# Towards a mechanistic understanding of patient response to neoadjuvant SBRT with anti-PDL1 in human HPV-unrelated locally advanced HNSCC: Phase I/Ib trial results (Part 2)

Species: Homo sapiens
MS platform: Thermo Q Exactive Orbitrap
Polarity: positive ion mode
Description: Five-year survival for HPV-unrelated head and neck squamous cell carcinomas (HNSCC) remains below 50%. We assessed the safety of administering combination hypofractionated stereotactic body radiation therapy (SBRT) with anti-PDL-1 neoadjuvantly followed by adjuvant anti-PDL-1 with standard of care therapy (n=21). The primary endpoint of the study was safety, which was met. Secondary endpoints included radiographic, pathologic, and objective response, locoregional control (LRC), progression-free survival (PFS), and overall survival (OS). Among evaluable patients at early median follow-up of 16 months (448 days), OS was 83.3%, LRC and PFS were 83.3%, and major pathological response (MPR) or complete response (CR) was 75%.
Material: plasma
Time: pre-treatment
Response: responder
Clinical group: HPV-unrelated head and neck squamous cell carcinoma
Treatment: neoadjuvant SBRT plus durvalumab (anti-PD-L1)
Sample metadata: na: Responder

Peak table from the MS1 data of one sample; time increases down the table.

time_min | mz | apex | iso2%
1.62 | 209.154 | 2.7e4 | -
1.62 | 223.096 | 2.5e4 | -
1.62 | 183.138 | 2.4e4 | -
1.63 | 208.014 | 5.0e4 | -
1.64 | 143.931 | 6.8e4 | -
1.64 | 146.081 | 2.3e4 | -
1.65 | 245.034 | 7.1e4 | -
1.65 | 122.534 | 7.1e4 | -
1.65 | 106.094 | 4.1e4 | -
1.65 | 250.038 | 3.8e4 | -
1.65 | 237.087 | 7.3e4 | -
1.65 | 139.112 | 3.7e4 | -
1.65 | 209.011 | 3.5e4 | -
1.65 | 369.351 | 3.4e4 | -
1.65 | 103.087 | 3.1e4 | -
1.65 | 350.029 | 3.0e4 | -
1.65 | 126.055 | 2.6e4 | -
1.65 | 138.980 | 2.5e4 | -
1.66 | 97.065 | 2.4e4 | -
1.67 | 384.965 | 2.8e4 | -
1.67 | 154.936 | 3.0e4 | -
1.67 | 92.071 | 2.3e4 | -
1.68 | 171.138 | 2.5e4 | -
1.68 | 96.515 | 2.0e4 | -
1.68 | 125.071 | 7.8e4 | -
1.68 | 294.101 | 4.2e4 | -
1.68 | 211.064 | 4.0e4 | -
1.68 | 315.079 | 3.6e4 | -
1.68 | 157.122 | 2.3e4 | -
1.69 | 291.975 | 3.7e4 | -
1.69 | 157.086 | 3.1e4 | -
1.69 | 687.865 | 2.7e4 | -
1.69 | 169.997 | 2.7e4 | -
1.69 | 136.062 | 2.4e4 | -
1.69 | 229.011 | 2.0e4 | -
1.69 | 129.102 | 6.2e4 | -
1.69 | 235.169 | 3.1e4 | -
1.70 | 100.513 | 1.6e5 | -
1.70 | 227.983 | 1.1e5 | -
1.70 | 247.166 | 1.0e5 | -
1.70 | 208.133 | 8.3e4 | -
1.70 | 166.097 | 4.3e4 | -
1.71 | 151.097 | 1.6e5 | -
1.71 | 111.984 | 1.6e5 | -
1.71 | 192.138 | 1.5e5 | -
1.71 | 220.118 | 1.3e5 | -
1.71 | 98.014 | 1.2e5 | -
1.71 | 243.099 | 1.2e5 | -
1.71 | 657.819 | 1.1e5 | -
1.71 | 112.967 | 6.2e4 | -
1.71 | 165.112 | 5.8e4 | -
1.71 | 120.081 | 4.8e4 | -
1.71 | 151.112 | 4.6e4 | -
1.71 | 216.019 | 3.9e4 | -
1.71 | 356.010 | 3.1e4 | -
1.72 | 195.123 | 3.6e5 | -
1.72 | 145.979 | 3.5e5 | -
1.72 | 128.951 | 3.3e5 | -
1.72 | 201.008 | 2.7e5 | -
1.72 | 191.978 | 2.6e5 | -
1.72 | 148.953 | 2.0e5 | -
1.72 | 169.977 | 1.7e5 | -
1.72 | 147.977 | 1.3e5 | -
1.72 | 154.967 | 1.2e5 | -
1.72 | 165.983 | 1.2e5 | -
1.72 | 324.217 | 1.1e5 | -
1.72 | 182.962 | 8.5e4 | -
1.72 | 150.027 | 7.3e4 | -
1.72 | 155.070 | 7.0e4 | -
1.72 | 99.014 | 6.1e4 | -
1.72 | 337.014 | 5.5e4 | -
1.72 | 125.964 | 5.0e4 | -
1.72 | 331.007 | 4.9e4 | -
1.72 | 354.285 | 4.2e4 | -
1.72 | 127.967 | 3.9e4 | -
1.72 | 234.170 | 2.9e4 | -
1.72 | 117.091 | 4.5e5 | -
1.72 | 239.149 | 4.5e5 | -
1.72 | 152.128 | 4.3e5 | -
1.72 | 150.128 | 3.3e5 | -
1.72 | 126.091 | 3.2e5 | -
1.72 | 180.159 | 1.8e5 | -
1.72 | 146.118 | 1.3e5 | -
1.72 | 276.180 | 1.2e5 | -
1.72 | 150.996 | 1.1e5 | -
1.72 | 158.991 | 9.3e4 | -
1.72 | 165.031 | 9.3e4 | -
1.72 | 79.498 | 6.7e4 | -
1.72 | 149.988 | 5.7e4 | -
1.72 | 70.492 | 5.2e4 | -
1.72 | 347.012 | 4.7e4 | -
1.72 | 371.020 | 4.5e4 | -
1.72 | 331.915 | 4.4e4 | -
1.73 | 818.867 | 4.1e5 | -
1.73 | 261.144 | 3.8e5 | -
1.73 | 227.079 | 3.8e5 | -
1.73 | 132.081 | 3.5e5 | -
1.73 | 118.065 | 3.2e5 | -
1.73 | 178.134 | 1.8e5 | -
1.73 | 130.065 | 1.8e5 | -
1.73 | 170.060 | 1.7e5 | -
1.73 | 69.045 | 1.1e5 | -
1.73 | 203.091 | 1.0e5 | -
1.73 | 143.072 | 9.1e4 | -
1.73 | 166.991 | 8.6e4 | -
1.73 | 224.128 | 6.3e4 | -
1.73 | 116.524 | 5.5e4 | -
1.73 | 127.112 | 4.6e4 | -
1.73 | 147.065 | 4.1e5 | -
1.73 | 246.006 | 4.1e5 | -
1.73 | 300.201 | 3.9e5 | -
1.73 | 287.033 | 2.7e5 | -
1.73 | 283.014 | 2.1e5 | -
1.73 | 287.008 | 1.9e5 | -
1.73 | 191.029 | 1.3e5 | -
1.73 | 195.113 | 1.2e5 | -
1.73 | 259.013 | 1.1e5 | -
1.73 | 283.037 | 9.9e4 | -
1.73 | 301.140 | 9.0e4 | -
1.73 | 245.982 | 8.5e4 | -
1.73 | 241.014 | 7.8e4 | -
1.73 | 226.038 | 7.8e4 | -
1.73 | 249.005 | 6.5e4 | -
1.73 | 228.232 | 4.1e4 | -
1.73 | 138.055 | 3.4e4 | -
1.74 | 505.906 | 3.6e5 | -
1.74 | 217.107 | 2.1e5 | -
1.74 | 414.053 | 1.8e5 | -
1.74 | 89.060 | 1.6e5 | -
1.74 | 533.937 | 1.5e5 | -
1.74 | 95.085 | 1.4e5 | -
1.74 | 158.117 | 1.4e5 | -
1.74 | 88.112 | 1.3e5 | -
1.74 | 81.070 | 9.6e4 | -
1.74 | 115.075 | 9.2e4 | -
1.74 | 136.112 | 8.2e4 | -
1.74 | 589.792 | 7.5e4 | -
1.74 | 163.075 | 7.3e4 | -
1.74 | 278.035 | 7.1e4 | -
1.74 | 125.060 | 4.2e4 | -
1.75 | 141.994 | 3.9e5 | -
1.75 | 199.096 | 2.6e5 | -
1.75 | 107.070 | 2.3e5 | -
1.75 | 179.128 | 2.3e5 | -
1.75 | 183.020 | 1.7e5 | -
1.75 | 432.186 | 1.6e5 | -
1.75 | 181.988 | 1.6e5 | -
1.75 | 143.107 | 1.4e5 | -
1.75 | 201.111 | 1.4e5 | -
1.75 | 167.107 | 1.2e5 | -
1.75 | 83.068 | 1.2e5 | -
1.75 | 98.961 | 1.2e5 | -
1.75 | 140.991 | 1.2e5 | -
1.75 | 213.983 | 1.2e5 | -
1.75 | 156.102 | 9.2e4 | -
1.75 | 164.136 | 8.5e4 | -
1.75 | 99.080 | 7.8e4 | -
1.75 | 180.990 | 7.0e4 | -
1.75 | 191.127 | 6.7e4 | -
1.75 | 203.994 | 6.7e4 | -
1.75 | 200.012 | 5.7e4 | -
1.75 | 125.529 | 5.5e4 | -
1.75 | 134.060 | 5.5e4 | -
1.75 | 83.085 | 3.9e4 | -
1.75 | 130.159 | 4.3e5 | -
1.75 | 769.434 | 3.1e5 | -
1.75 | 314.217 | 2.8e5 | -
1.75 | 486.864 | 2.0e5 | -
1.75 | 112.519 | 1.9e5 | -
1.75 | 242.034 | 1.9e5 | -
1.75 | 217.979 | 1.9e5 | -
1.75 | 155.107 | 1.6e5 | -
1.75 | 173.081 | 1.6e5 | -
1.75 | 137.096 | 1.5e5 | -
1.75 | 143.981 | 1.3e5 | -
1.75 | 123.040 | 1.2e5 | -
1.75 | 124.956 | 1.1e5 | -
1.75 | 228.007 | 1.1e5 | -
1.75 | 152.995 | 1.0e5 | -
1.75 | 160.983 | 9.7e4 | -
1.75 | 114.017 | 8.8e4 | -
1.75 | 130.522 | 6.1e4 | -
1.75 | 224.988 | 4.8e4 | -
1.76 | 213.112 | 2.7e5 | -
1.76 | 663.858 | 2.3e5 | -
1.76 | 737.951 | 1.7e5 | -
1.76 | 241.203 | 4.5e5 | -
1.76 | 737.618 | 4.4e5 | -
1.76 | 737.507 | 3.0e5 | -
1.76 | 85.078 | 1.8e5 | -
1.76 | 177.091 | 1.5e5 | -
1.76 | 130.050 | 1.2e5 | -
1.77 | 260.185 | 3.7e5 | -
1.77 | 328.232 | 3.3e5 | -
1.77 | 243.134 | 3.2e5 | -
1.77 | 202.053 | 2.1e5 | -
1.77 | 311.205 | 1.8e5 | -
1.77 | 780.965 | 4.3e5 | -
1.77 | 566.427 | 2.0e5 | -
1.77 | 189.148 | 1.2e5 | -
1.78 | 300.029 | 4.4e5 | -
1.78 | 243.063 | 3.4e5 | -
1.78 | 141.091 | 3.2e5 | -
1.78 | 171.138 | 3.1e5 | -
1.78 | 589.792 | 3.1e5 | -
1.78 | 211.115 | 3.1e5 | -
1.78 | 231.122 | 2.8e5 | -
1.78 | 299.045 | 2.1e5 | -
1.78 | 780.876 | 2.0e5 | -
1.78 | 249.070 | 1.3e5 | -
1.78 | 966.330 | 2.5e5 | -
1.78 | 878.457 | 2.2e5 | -
1.78 | 803.074 | 1.7e5 | -
1.78 | 215.127 | 1.6e5 | -
1.78 | 172.044 | 1.2e5 | -
1.79 | 966.387 | 3.4e5 | -
1.79 | 237.169 | 1.9e5 | -
1.80 | 281.195 | 3.1e5 | -
1.80 | 167.070 | 1.9e5 | -
1.80 | 98.013 | 1.3e5 | -
1.80 | 219.101 | 1.2e5 | -
1.80 | 167.107 | 9.3e4 | -
1.80 | 421.146 | 4.5e5 | -
1.80 | 159.117 | 4.0e5 | -
1.80 | 381.154 | 3.9e5 | -
1.80 | 435.126 | 3.9e5 | -
1.80 | 386.274 | 3.6e5 | -
1.80 | 342.248 | 3.2e5 | -
1.80 | 191.106 | 3.0e5 | -
1.80 | 257.149 | 2.2e5 | -
1.80 | 257.167 | 2.1e5 | -
1.80 | 195.102 | 1.5e5 | -
1.80 | 207.063 | 1.3e5 | -
1.80 | 299.148 | 1.2e5 | -
1.80 | 242.034 | 8.8e4 | -
1.80 | 120.025 | 8.7e4 | -
1.80 | 130.008 | 8.2e4 | -
1.80 | 241.143 | 7.7e4 | -
1.80 | 73.065 | 7.6e4 | -
1.80 | 280.162 | 7.3e4 | -
1.81 | 201.112 | 3.8e5 | -
1.81 | 209.078 | 3.5e5 | -
1.81 | 241.104 | 2.5e5 | -
1.81 | 151.075 | 2.5e5 | -
1.81 | 259.154 | 2.4e5 | -
1.81 | 167.013 | 1.9e5 | -
1.81 | 207.101 | 1.9e5 | -
1.81 | 242.982 | 1.8e5 | -
1.81 | 161.096 | 1.7e5 | -
1.81 | 160.984 | 1.4e5 | -
1.81 | 141.959 | 1.3e5 | -
1.81 | 474.327 | 1.3e5 | -
1.81 | 158.992 | 1.2e5 | -
1.81 | 137.987 | 1.1e5 | -
1.81 | 199.988 | 1.1e5 | -
1.81 | 219.123 | 8.7e4 | -
1.81 | 213.147 | 8.2e4 | -
1.81 | 99.959 | 7.0e4 | -
1.81 | 91.504 | 2.2e5 | -
1.81 | 332.243 | 2.2e5 | -
1.81 | 110.522 | 1.9e5 | -
1.81 | 227.175 | 1.7e5 | -
1.81 | 130.522 | 1.5e5 | -
1.81 | 232.154 | 1.4e5 | -
1.81 | 116.524 | 1.3e5 | -
1.81 | 128.951 | 1.1e5 | -
1.81 | 122.096 | 9.8e4 | -
1.81 | 171.099 | 9.5e4 | -
1.81 | 122.547 | 8.2e4 | -
1.81 | 136.087 | 7.3e4 | -
1.81 | 349.007 | 7.0e4 | -
1.82 | 195.993 | 4.1e5 | -
1.82 | 102.034 | 3.7e5 | -
1.82 | 172.133 | 3.2e5 | -
1.82 | 124.087 | 2.7e5 | -
1.82 | 178.991 | 1.7e5 | -
1.82 | 224.011 | 1.4e5 | -
1.82 | 124.956 | 1.3e5 | -
1.82 | 271.153 | 1.3e5 | -
1.82 | 152.995 | 1.3e5 | -
1.82 | 98.961 | 1.2e5 | -
1.82 | 134.060 | 1.1e5 | -
1.82 | 169.977 | 1.0e5 | -
1.82 | 151.035 | 9.3e4 | -
1.82 | 166.991 | 8.5e4 | -
1.82 | 168.999 | 8.4e4 | -
1.82 | 202.144 | 8.3e4 | -
1.82 | 188.978 | 8.0e4 | -
1.82 | 133.033 | 7.9e4 | -
1.82 | 237.020 | 7.8e4 | -
1.82 | 195.020 | 7.0e4 | -
1.82 | 224.988 | 6.7e4 | -
1.82 | 98.096 | 6.5e4 | -
1.82 | 226.012 | 4.6e5 | -
1.82 | 198.017 | 3.9e5 | -
1.82 | 227.010 | 3.8e5 | -
1.82 | 153.993 | 3.3e5 | -
1.82 | 196.017 | 3.0e5 | -
1.82 | 190.979 | 3.0e5 | -
1.82 | 185.114 | 2.6e5 | -
1.82 | 218.978 | 2.5e5 | -
1.82 | 172.956 | 2.4e5 | -
1.82 | 255.159 | 2.3e5 | -
1.82 | 132.035 | 2.2e5 | -
1.82 | 109.022 | 2.2e5 | -
1.82 | 200.012 | 2.2e5 | -
1.82 | 94.045 | 2.2e5 | -
1.82 | 659.834 | 2.1e5 | -
1.82 | 464.191 | 2.1e5 | -
1.82 | 181.988 | 1.9e5 | -
1.82 | 291.180 | 1.9e5 | -
1.82 | 213.983 | 1.8e5 | -
1.82 | 143.981 | 1.8e5 | -
1.82 | 172.975 | 1.8e5 | -
1.82 | 176.953 | 1.7e5 | -
1.82 | 144.957 | 1.7e5 | -
1.82 | 186.221 | 1.7e5 | -
1.82 | 312.216 | 1.6e5 | -
1.82 | 139.018 | 1.6e5 | -
1.82 | 88.112 | 1.4e5 | -
1.82 | 123.040 | 1.3e5 | -
1.82 | 177.952 | 1.3e5 | -
1.82 | 398.326 | 1.3e5 | -
1.82 | 182.022 | 1.3e5 | -
1.82 | 182.012 | 1.1e5 | -
1.82 | 100.513 | 1.0e5 | -
1.82 | 636.759 | 9.8e4 | -
1.82 | 194.975 | 9.6e4 | -
1.82 | 632.806 | 9.2e4 | -
1.82 | 165.091 | 8.1e4 | -
1.82 | 178.949 | 7.4e4 | -
1.82 | 112.967 | 7.2e4 | -
1.82 | 149.988 | 6.8e4 | -
1.82 | 97.991 | 6.6e4 | -
1.82 | 109.101 | 6.5e4 | -
1.82 | 195.123 | 6.4e4 | -
1.83 | 137.096 | 4.6e5 | -
1.83 | 217.979 | 3.5e5 | -
1.83 | 171.149 | 3.5e5 | -
1.83 | 313.162 | 2.5e5 | -
1.83 | 74.096 | 2.3e5 | -
1.83 | 110.522 | 2.2e5 | -
1.83 | 228.007 | 1.9e5 | -
1.83 | 192.976 | 1.6e5 | -
1.83 | 138.995 | 1.5e5 | -
1.83 | 69.045 | 1.4e5 | -
1.83 | 125.096 | 1.3e5 | -
1.83 | 150.996 | 1.3e5 | -
1.83 | 259.117 | 1.3e5 | -
1.83 | 302.232 | 1.1e5 | -
1.83 | 221.078 | 1.1e5 | -
1.83 | 209.013 | 1.1e5 | -
1.83 | 186.987 | 1.1e5 | -
1.83 | 108.023 | 1.1e5 | -
1.83 | 113.071 | 9.6e4 | -
1.83 | 270.040 | 8.6e4 | -
1.83 | 200.972 | 8.4e4 | -
1.83 | 140.951 | 8.3e4 | -
1.83 | 142.991 | 7.9e4 | -
1.83 | 130.086 | 6.8e4 | -
1.83 | 125.071 | 6.3e4 | -
1.83 | 136.112 | 4.5e4 | -
1.83 | 181.086 | 3.0e5 | -
1.83 | 89.507 | 2.6e5 | -
1.83 | 287.055 | 1.6e5 | -
1.83 | 200.070 | 1.5e5 | -
1.83 | 356.264 | 1.3e5 | -
1.83 | 183.102 | 1.2e5 | -
1.83 | 295.211 | 9.8e4 | -
1.83 | 257.138 | 6.5e4 | -
1.84 | 400.290 | 1.8e5 | -
1.84 | 327.086 | 1.8e5 | -
1.84 | 202.216 | 1.7e5 | -
1.84 | 193.122 | 1.7e5 | -
1.84 | 444.316 | 1.2e5 | -
1.84 | 171.101 | 1.1e5 | -
1.84 | 143.107 | 8.8e4 | -
1.84 | 211.132 | 8.5e4 | -
1.84 | 137.132 | 4.6e5 | -
1.84 | 186.059 | 3.7e5 | -
1.84 | 471.277 | 2.8e5 | -
1.84 | 557.165 | 2.4e5 | -
1.84 | 166.045 | 2.3e5 | -
1.84 | 85.065 | 2.0e5 | -
1.84 | 326.032 | 1.9e5 | -
1.84 | 123.117 | 1.7e5 | -
1.84 | 287.033 | 1.6e5 | -
1.84 | 477.162 | 1.6e5 | -
1.84 | 252.112 | 1.6e5 | -
1.84 | 578.140 | 1.5e5 | -
1.84 | 81.070 | 1.4e5 | -
1.84 | 246.006 | 1.4e5 | -
1.84 | 286.035 | 1.3e5 | -
1.84 | 69.069 | 1.3e5 | -
1.84 | 135.117 | 1.3e5 | -
1.84 | 96.081 | 1.3e5 | -
1.84 | 532.368 | 1.2e5 | -
1.84 | 358.258 | 1.2e5 | -
1.84 | 380.255 | 1.2e5 | -
1.84 | 490.281 | 1.0e5 | -
